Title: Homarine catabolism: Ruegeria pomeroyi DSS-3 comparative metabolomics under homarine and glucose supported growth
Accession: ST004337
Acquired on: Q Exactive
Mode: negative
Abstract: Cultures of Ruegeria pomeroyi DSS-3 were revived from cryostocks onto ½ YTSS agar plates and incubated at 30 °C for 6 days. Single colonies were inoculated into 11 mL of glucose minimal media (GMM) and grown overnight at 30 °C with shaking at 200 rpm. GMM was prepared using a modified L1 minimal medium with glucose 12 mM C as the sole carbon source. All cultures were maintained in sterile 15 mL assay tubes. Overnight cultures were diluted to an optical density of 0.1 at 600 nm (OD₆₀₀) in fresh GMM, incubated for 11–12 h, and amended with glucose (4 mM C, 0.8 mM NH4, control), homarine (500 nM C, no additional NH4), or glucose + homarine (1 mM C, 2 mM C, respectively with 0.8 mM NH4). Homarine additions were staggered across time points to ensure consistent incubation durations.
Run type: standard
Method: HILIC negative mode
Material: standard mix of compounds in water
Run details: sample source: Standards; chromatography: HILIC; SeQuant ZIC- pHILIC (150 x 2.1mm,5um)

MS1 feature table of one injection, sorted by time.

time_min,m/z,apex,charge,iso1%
14.39,132.029,3.7e4,-,-
14.40,214.080,1.5e5,-,-
14.40,143.035,3.8e4,-,-
14.42,78.958,3.8e5,-,-
14.42,98.948,1.6e5,-,-
14.42,244.952,1.1e5,-,-
14.42,123.918,4.2e4,-,-
14.45,203.056,2.4e5,-,-
14.45,252.915,1.7e5,-,-
14.45,238.879,1.0e5,-,-
14.45,256.877,4.8e4,-,-
14.47,152.046,1.3e5,-,-
14.47,94.003,7.3e4,-,-
14.47,154.061,5.8e4,-,-
14.47,129.029,5.0e4,-,-
14.47,116.034,4.6e4,-,-
14.47,100.003,4.6e4,-,-
14.47,188.057,4.2e4,-,-
14.48,86.023,3.5e5,-,-
14.48,107.024,2.4e5,-,-
14.48,85.028,1.9e5,-,-
14.48,69.008,1.2e5,-,-
14.48,61.014,9.4e4,-,-
14.48,194.905,8.8e4,-,-
14.48,98.035,8.2e4,-,-
14.48,213.088,7.1e4,-,-
14.48,205.073,6.6e4,-,-
14.48,132.019,4.7e4,-,-
14.48,158.071,4.4e4,-,-
14.48,153.030,3.8e4,-,-
14.50,176.932,1.1e5,-,-
14.50,196.062,4.7e4,-,-
14.50,193.072,4.3e4,-,-
14.50,115.014,3.8e4,-,-
14.51,158.934,4.5e4,-,-
14.51,176.046,4.2e4,-,-
14.51,126.030,4.1e4,-,-
14.53,110.024,5.6e4,-,-
14.53,115.050,4.5e4,-,-
14.53,142.040,4.3e4,-,-
14.53,84.027,4.0e4,-,-
14.54,84.989,3.8e4,-,-
14.57,107.037,4.5e4,-,-
14.59,61.001,1.4e5,-,-
14.59,210.908,4.1e4,-,-
14.61,242.904,4.9e4,-,-
14.62,252.921,4.1e4,-,-
14.64,61.017,1.5e5,-,-
14.64,234.923,5.9e4,-,-
14.64,61.026,5.1e4,-,-
14.66,86.032,7.3e4,-,-
14.67,214.081,1.0e5,-,-
14.67,61.014,4.9e4,-,-
14.69,194.978,3.6e4,-,-
14.70,194.930,8.3e4,-,-
14.70,61.004,6.2e4,-,-
14.70,96.984,3.7e4,-,-
14.72,226.821,4.7e4,-,-
14.72,128.010,3.9e4,-,-
14.73,130.022,2.0e5,-,-
14.73,167.057,4.4e4,-,-
14.75,169.051,4.9e4,-,-
14.75,101.034,4.2e4,-,-
14.76,173.046,1.1e5,-,-
14.76,322.919,3.9e4,-,-
14.78,118.040,3.6e5,-,-
14.78,162.066,3.0e5,-,-
14.78,66.008,2.7e5,-,-
14.78,90.009,1.9e5,-,-
14.78,200.094,1.0e5,-,-
14.78,185.082,8.8e4,-,-
14.78,191.093,8.7e4,-,-
14.78,188.057,8.5e4,-,-
14.78,156.056,8.1e4,-,-
14.78,151.062,6.2e4,-,-
14.78,147.030,6.1e4,-,-
14.78,193.072,6.1e4,-,-
14.78,158.071,6.1e4,-,-
14.78,158.035,5.7e4,-,-
14.78,162.030,5.5e4,-,-
14.78,176.046,5.5e4,-,-
14.78,179.057,5.3e4,-,-
14.78,230.104,5.3e4,-,-
14.78,76.003,5.3e4,-,-
14.78,155.035,5.0e4,-,-
14.78,174.078,4.8e4,-,-
14.78,255.100,4.6e4,-,-
14.78,149.054,4.1e4,-,-
14.78,165.041,4.0e4,-,-
14.78,176.082,3.7e4,-,-
14.78,141.066,3.6e4,-,-
14.83,112.014,4.1e4,-,-
14.83,243.100,4.1e4,-,-
14.83,71.013,4.1e4,-,-
14.84,80.964,4.0e5,-,-
14.84,94.003,7.0e4,-,-
14.84,155.045,4.3e4,-,-
14.91,179.057,3.6e4,-,-
14.92,200.057,3.7e4,-,-
14.94,156.939,3.5e4,-,-
14.95,80.011,7.2e4,-,-
14.95,235.121,4.9e4,-,-
14.95,99.008,4.5e4,-,-
14.95,173.977,3.6e4,-,-
14.97,88.987,3.6e4,-,-
14.99,85.039,3.7e4,-,-
15.00,169.051,4.3e4,-,-
15.00,115.006,3.8e4,-,-
15.00,173.957,3.7e4,-,-
15.02,61.002,1.5e5,-,-
15.02,61.026,4.1e4,-,-
15.02,115.050,3.7e4,-,-
15.02,272.924,3.7e4,-,-
15.03,238.870,1.5e5,-,-
15.03,237.871,1.4e5,-,-
15.03,236.870,9.0e4,-,-
15.05,75.008,4.3e5,-,-
15.05,162.893,7.2e4,-,-
15.05,160.892,5.4e4,-,-
15.05,61.009,4.1e4,-,-
15.05,144.974,3.6e4,-,-
15.06,122.035,3.2e5,-,-
15.06,211.073,5.0e4,-,-
15.06,193.072,4.8e4,-,-
15.06,115.014,4.7e4,-,-
15.06,141.030,4.2e4,-,-
15.06,126.030,3.9e4,-,-
15.06,162.030,3.6e4,-,-
15.06,230.104,3.5e4,-,-
15.08,90.009,1.4e5,-,-
15.08,156.894,6.3e4,-,-
15.08,227.201,4.8e4,-,-
15.08,147.030,4.5e4,-,-
15.08,176.082,4.3e4,-,-
15.08,242.104,4.2e4,-,-
15.08,226.823,3.8e4,-,-
15.09,240.870,2.0e5,-,-
15.09,234.872,1.3e5,-,-
15.09,280.905,4.3e4,-,-
15.11,242.873,8.3e4,-,-
15.11,239.871,8.1e4,-,-
15.11,146.024,3.6e4,-,-
15.13,214.080,1.2e5,-,-
15.14,72.992,5.5e4,-,-
15.14,281.249,4.5e4,-,-
15.14,159.030,4.4e4,-,-
15.14,180.077,4.3e4,-,-
15.14,171.102,3.8e4,-,-
15.16,159.893,5.9e4,-,-
15.19,151.062,6.1e4,-,-
15.21,61.017,8.3e4,-,-
15.21,212.989,6.2e4,-,-
15.24,80.964,4.3e5,-,-
15.24,205.072,5.3e4,-,-
15.24,255.100,3.7e4,-,-
15.28,92.024,4.0e5,-,-
15.28,104.024,5.5e4,-,-
15.28,246.930,4.1e4,-,-
15.30,213.074,1.1e5,-,-
15.30,71.013,4.3e4,-,-
15.32,107.037,4.2e4,-,-
15.32,61.008,3.6e4,-,-
15.33,241.084,3.9e4,-,-
15.41,61.017,9.0e4,-,-
15.42,136.939,1.0e5,-,-
15.42,142.040,4.1e4,-,-
15.42,126.030,3.8e4,-,-
15.46,117.018,3.9e5,-,-
15.46,227.201,4.0e4,-,-
15.47,112.984,4.0e5,-,-
15.47,172.957,3.0e5,-,-
15.47,141.000,9.3e4,-,-
15.47,61.027,6.0e4,-,-
15.49,158.071,5.4e4,-,-
15.49,218.104,4.8e4,-,-
15.49,196.062,4.2e4,-,-
15.49,176.046,4.2e4,-,-
15.49,199.062,4.2e4,-,-
15.49,228.069,4.0e4,-,-
15.49,158.035,4.0e4,-,-
15.50,134.981,1.0e5,-,-
15.50,72.992,6.3e4,-,-
15.50,264.928,5.9e4,-,-
15.50,117.091,5.7e4,-,-
15.50,188.954,4.5e4,-,-
15.50,173.957,4.4e4,-,-
15.50,107.037,3.9e4,-,-
15.52,66.008,3.6e5,-,-
15.52,97.039,2.0e5,-,-
15.52,108.019,1.9e5,-,-
15.52,202.073,1.4e5,-,-
15.52,214.080,1.2e5,-,-
15.52,76.987,9.2e4,-,-
15.52,137.046,6.0e4,-,-
15.52,176.082,5.9e4,-,-
15.52,112.039,5.7e4,-,-
15.52,200.057,5.0e4,-,-
15.52,230.104,4.9e4,-,-
15.52,94.040,4.5e4,-,-
15.52,159.030,4.2e4,-,-
15.52,215.068,4.1e4,-,-
15.52,96.984,3.9e4,-,-
15.54,61.026,5.0e4,-,-
15.54,61.008,4.3e4,-,-
15.55,210.059,1.4e5,-,-
15.55,129.018,9.9e4,-,-
15.55,61.017,7.2e4,-,-
15.57,243.100,5.6e4,-,-
15.57,226.820,5.1e4,-,-
15.57,95.060,5.0e4,-,-
15.57,171.102,4.4e4,-,-
15.57,172.007,3.9e4,-,-
15.58,100.003,6.0e4,-,-
15.58,147.030,4.6e4,-,-
15.58,99.008,4.4e4,-,-
15.58,237.089,4.1e4,-,-
15.58,241.084,3.9e4,-,-
15.60,157.011,4.5e4,-,-
15.61,114.933,5.5e4,-,-
15.61,71.013,5.5e4,-,-
15.61,118.926,3.5e4,-,-
15.63,112.984,4.0e5,-,-
15.63,101.060,1.7e5,-,-
15.63,156.939,4.3e4,-,-
15.63,194.930,4.3e4,-,-
15.64,84.989,5.4e4,-,-
15.66,132.983,3.3e5,-,-
15.75,214.933,4.9e4,-,-
15.75,116.034,4.7e4,-,-
15.75,95.060,4.4e4,-,-
15.75,92.032,4.0e4,-,-
15.75,132.029,3.5e4,-,-
15.77,151.062,3.9e4,-,-
15.79,162.030,3.7e4,-,-
15.80,246.930,6.2e4,-,-
15.80,126.030,5.0e4,-,-
15.80,188.094,3.6e4,-,-
15.82,280.905,5.0e4,-,-
15.82,117.091,4.9e4,-,-
15.82,61.016,4.9e4,-,-
15.82,147.030,3.7e4,-,-
15.83,84.019,7.3e4,-,-
15.83,112.014,4.1e4,-,-
15.83,228.070,3.6e4,-,-
15.85,112.984,3.7e5,-,-
15.85,156.040,3.7e4,-,-
15.86,82.960,3.8e4,-,-
15.88,61.004,6.9e4,-,-
15.88,149.962,4.0e4,-,-
15.90,140.965,1.9e5,-,-
15.90,96.984,4.0e4,-,-
15.91,154.946,1.2e5,-,-
15.94,142.962,4.3e4,-,-
15.96,95.979,1.6e5,-,-
15.96,99.925,5.4e4,-,-
15.96,115.050,3.9e4,-,-
15.96,226.073,3.8e4,-,-
15.97,131.035,4.3e5,-,-
15.97,171.067,3.9e5,-,-
15.97,130.040,3.8e5,-,-
15.97,118.040,3.7e5,-,-
15.97,121.051,3.4e5,-,-
15.97,187.062,1.7e5,-,-
15.97,160.051,1.5e5,-,-
15.97,144.056,1.5e5,-,-
15.97,164.046,1.3e5,-,-
15.97,119.024,1.3e5,-,-
15.97,116.024,1.2e5,-,-
15.97,146.035,1.2e5,-,-
15.97,108.055,1.2e5,-,-
15.97,201.078,1.2e5,-,-
15.97,166.061,1.1e5,-,-
15.97,173.046,1.1e5,-,-
15.97,184.062,9.9e4,-,-
15.97,210.078,9.2e4,-,-
15.97,174.067,9.1e4,-,-
15.97,120.019,8.7e4,-,-
15.97,161.082,8.5e4,-,-
15.97,204.089,7.8e4,-,-
15.97,193.072,7.6e4,-,-
15.97,228.089,7.5e4,-,-
15.97,213.089,7.3e4,-,-
15.97,119.060,7.1e4,-,-
15.97,142.040,7.0e4,-,-
15.97,188.057,6.5e4,-,-
15.97,135.067,6.3e4,-,-
15.97,134.046,6.3e4,-,-
15.97,110.024,6.0e4,-,-
15.97,255.100,5.9e4,-,-
15.97,205.073,5.7e4,-,-
15.97,243.100,5.7e4,-,-
15.97,174.078,5.7e4,-,-
15.97,200.057,5.5e4,-,-
15.97,151.062,5.5e4,-,-
15.97,196.062,5.1e4,-,-
15.97,101.034,4.6e4,-,-
15.97,226.823,4.4e4,-,-
15.97,147.055,4.4e4,-,-
15.97,180.077,3.8e4,-,-
15.99,122.035,4.3e5,-,-
15.99,86.024,2.9e5,-,-
15.99,95.024,2.8e5,-,-
15.99,65.997,2.8e5,-,-
15.99,138.066,2.4e5,-,-
15.99,186.078,2.3e5,-,-
15.99,125.035,2.3e5,-,-
15.99,99.019,2.1e5,-,-
15.99,108.019,2.1e5,-,-
15.99,90.009,1.8e5,-,-
15.99,93.008,1.6e5,-,-
15.99,149.046,1.5e5,-,-
15.99,76.987,1.4e5,-,-
15.99,67.029,1.4e5,-,-
15.99,69.008,1.3e5,-,-
15.99,133.040,1.2e5,-,-
15.99,173.082,1.1e5,-,-
15.99,139.050,1.1e5,-,-
15.99,140.046,1.1e5,-,-
15.99,113.034,1.0e5,-,-
15.99,94.003,1.0e5,-,-
15.99,138.030,1.0e5,-,-
15.99,123.019,9.7e4,-,-
15.99,160.062,7.5e4,-,-
15.99,151.050,7.1e4,-,-
15.99,179.057,6.7e4,-,-
15.99,137.046,6.6e4,-,-
15.99,104.024,6.1e4,-,-
15.99,176.082,4.9e4,-,-
15.99,61.027,4.5e4,-,-
15.99,177.041,3.7e4,-,-
16.00,213.074,1.1e5,-,-
16.00,115.014,4.3e4,-,-
16.02,194.905,2.2e5,-,-
16.02,61.017,9.3e4,-,-
16.02,117.928,9.2e4,-,-
16.02,257.947,4.1e4,-,-
16.04,115.006,4.3e4,-,-
16.05,227.201,3.7e4,-,-
16.07,61.005,3.8e4,-,-
16.11,61.002,8.1e4,-,-
16.11,159.030,3.6e4,-,-
16.13,143.070,4.1e4,-,-
16.13,144.974,3.5e4,-,-
16.16,97.003,3.7e4,-,-
16.18,171.102,4.1e4,-,-
16.21,61.017,1.4e5,-,-
16.21,162.030,3.8e4,-,-
16.21,200.057,3.7e4,-,-
16.21,211.073,3.7e4,-,-
16.22,232.084,3.6e4,-,-
16.25,169.051,4.9e4,-,-
16.25,188.093,3.5e4,-,-
16.32,213.088,3.6e4,-,-
16.35,61.002,7.2e4,-,-
16.35,195.905,5.0e4,-,-
16.35,61.026,4.6e4,-,-
16.35,171.102,3.8e4,-,-
16.36,162.078,6.3e4,-,-
16.36,116.034,5.0e4,-,-
16.36,158.071,4.9e4,-,-
16.36,237.089,4.3e4,-,-
16.36,213.089,3.6e4,-,-
16.38,214.933,6.0e4,-,-
16.41,99.925,1.0e5,-,-
16.41,228.069,6.0e4,-,-
16.41,123.971,4.3e4,-,-
16.42,112.984,3.7e5,-,-
16.44,61.026,4.8e4,-,-
16.46,210.059,9.7e4,-,-
16.46,153.030,3.9e4,-,-
16.49,75.008,4.1e5,-,-
16.49,358.060,3.9e4,-,-
16.49,226.073,3.5e4,-,-
16.50,173.046,1.1e5,-,-
16.50,172.007,5.2e4,-,-
16.50,226.819,4.4e4,-,-
16.52,322.918,5.6e4,-,-
16.52,168.041,4.2e4,-,-
16.52,168.077,3.8e4,-,-
16.52,159.030,3.7e4,-,-
16.55,232.084,5.1e4,-,-
16.55,99.008,4.5e4,-,-
16.55,157.011,4.2e4,-,-
16.56,133.059,1.0e5,-,-
16.56,127.050,9.6e4,-,-
16.56,141.066,4.2e4,-,-
16.56,150.958,4.1e4,-,-
16.56,158.035,3.6e4,-,-
16.58,173.957,4.2e4,-,-
16.60,174.974,5.3e4,-,-
16.61,94.003,6.9e4,-,-
16.61,76.003,6.7e4,-,-
16.61,137.046,6.5e4,-,-
16.61,176.082,4.8e4,-,-
16.61,176.046,4.6e4,-,-
16.61,61.027,4.3e4,-,-
16.61,217.073,4.3e4,-,-
16.61,99.055,4.2e4,-,-
16.61,164.065,3.6e4,-,-
16.61,156.939,3.5e4,-,-
